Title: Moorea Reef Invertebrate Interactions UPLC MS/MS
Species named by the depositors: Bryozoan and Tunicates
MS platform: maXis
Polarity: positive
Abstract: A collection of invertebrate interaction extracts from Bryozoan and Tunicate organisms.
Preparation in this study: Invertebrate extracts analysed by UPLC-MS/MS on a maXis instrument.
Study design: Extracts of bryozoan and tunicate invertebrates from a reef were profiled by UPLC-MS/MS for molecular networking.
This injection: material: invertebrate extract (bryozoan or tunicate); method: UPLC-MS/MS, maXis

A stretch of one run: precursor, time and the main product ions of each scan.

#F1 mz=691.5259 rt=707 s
strong (>30%): 216.9253 226.9496 311.2587 379.3286 691.5217
medium (5-30%): 103.0384 115.0831 121.0999 203.0661 218.9216 220.2095 223.1531 261.1788 267.1852 291.1298 293.2854 352.8956 435.8896 473.3106 538.5891 620.5562 689.1400

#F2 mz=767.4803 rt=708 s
strong (>30%): 226.9505 362.9261 430.9112
medium (5-30%): 95.1015 158.9651 184.0724 185.0691 201.0249 209.0042 242.9208 256.2617 294.9364 407.3263 430.9786 431.8461 466.4855 498.8969 498.9540 542.4378 764.5691 764.6611 767.4886

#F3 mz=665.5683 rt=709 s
strong (>30%): 153.0013 158.9628 205.1976 226.9518 283.2644 311.3028 362.9329 383.3793 430.9058 663.4213 665.5731
medium (5-30%): 109.0991 130.1585 364.9406 379.3359 382.3596 391.3207 437.2531 439.3142 505.3726 556.8467 569.5343

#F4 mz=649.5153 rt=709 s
strong (>30%): 649.5168
medium (5-30%): 93.0145 109.0991 144.0744 153.9993 158.9616 181.0757 226.9551 233.1934 243.9369 308.8978 308.9957 311.0128 362.9333 379.9482 392.3258 461.8622 477.3481 511.1526 518.1192 557.8516 570.8784

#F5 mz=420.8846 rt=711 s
strong (>30%): 150.9979 158.9653 165.0816 179.0603 193.0821 193.8318 216.9486 225.1543 226.9570 239.0891 299.8827 307.9826 321.1506 331.3025 355.0721 359.2558 375.2485 417.4809 418.1964 419.1650 419.2053 419.2851

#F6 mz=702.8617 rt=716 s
strong (>30%): 226.9506
medium (5-30%): 294.9372 362.9312 430.9179 477.3487 634.5454
weak (<5%): 62.9329 96.9454 158.9624 159.9751 214.0204 230.9273 231.2054 263.1308 291.2254 363.9310 463.2573 495.3362 513.3499 601.3962 637.5029 638.5197

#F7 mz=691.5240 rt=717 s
strong (>30%): 691.5289
medium (5-30%): 156.0848 216.9213 226.9516 284.9167 301.2039 311.2564 312.2574 325.2774 343.3245 351.2325 352.8961 362.9240 363.9312 365.0590 379.3308 397.3393 407.2580 420.8941 430.9343 472.9225 502.8949

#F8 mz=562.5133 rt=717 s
strong (>30%): 226.9501 562.5178
medium (5-30%): 133.1023 158.9627 165.0819 171.1237 175.1514 219.1164 232.1865 235.1387 273.8956 275.1808 299.2361 331.2705 357.1522 474.3806 491.3649 537.7936 559.4556 560.2463 560.3095 560.5026

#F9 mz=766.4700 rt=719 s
strong (>30%): 184.0717 226.9489 294.9402 362.9244 430.9134 766.4753
medium (5-30%): 109.1034 159.1033 185.0723 186.0773 227.9536 281.0949 363.9384 365.3018 395.2863 422.8751 494.5105 498.9048 525.3704 727.4083 763.5883 764.5828

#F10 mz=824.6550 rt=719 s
strong (>30%): 179.0953 215.1829 226.9527 230.9483 263.1275 267.8525 275.2392 279.0810 420.8821 423.2637 430.9160 434.3303 443.9500 571.0118 691.5300 692.5372 753.5107 769.4630 804.5607 821.6014 821.7514 824.6548

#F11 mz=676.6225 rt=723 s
strong (>30%): 226.9463 261.1659 676.6137
medium (5-30%): 126.1375 151.0344 243.9417 266.0064 308.2617 310.2449 318.6992 368.3106 379.9208 403.9334 469.3897 474.9382 480.9047 496.2653 524.5630 610.3149 663.4619 673.5017 674.3136

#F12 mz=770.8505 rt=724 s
strong (>30%): 226.9503 362.9245 430.9137
medium (5-30%): 118.1415 158.9651 184.0705 207.0278 216.0383 227.9523 294.9340 335.2091 342.2741 363.9215 365.9870 415.2768 494.5034 499.8875 633.5426 637.5138 705.5216 767.5493 768.5835
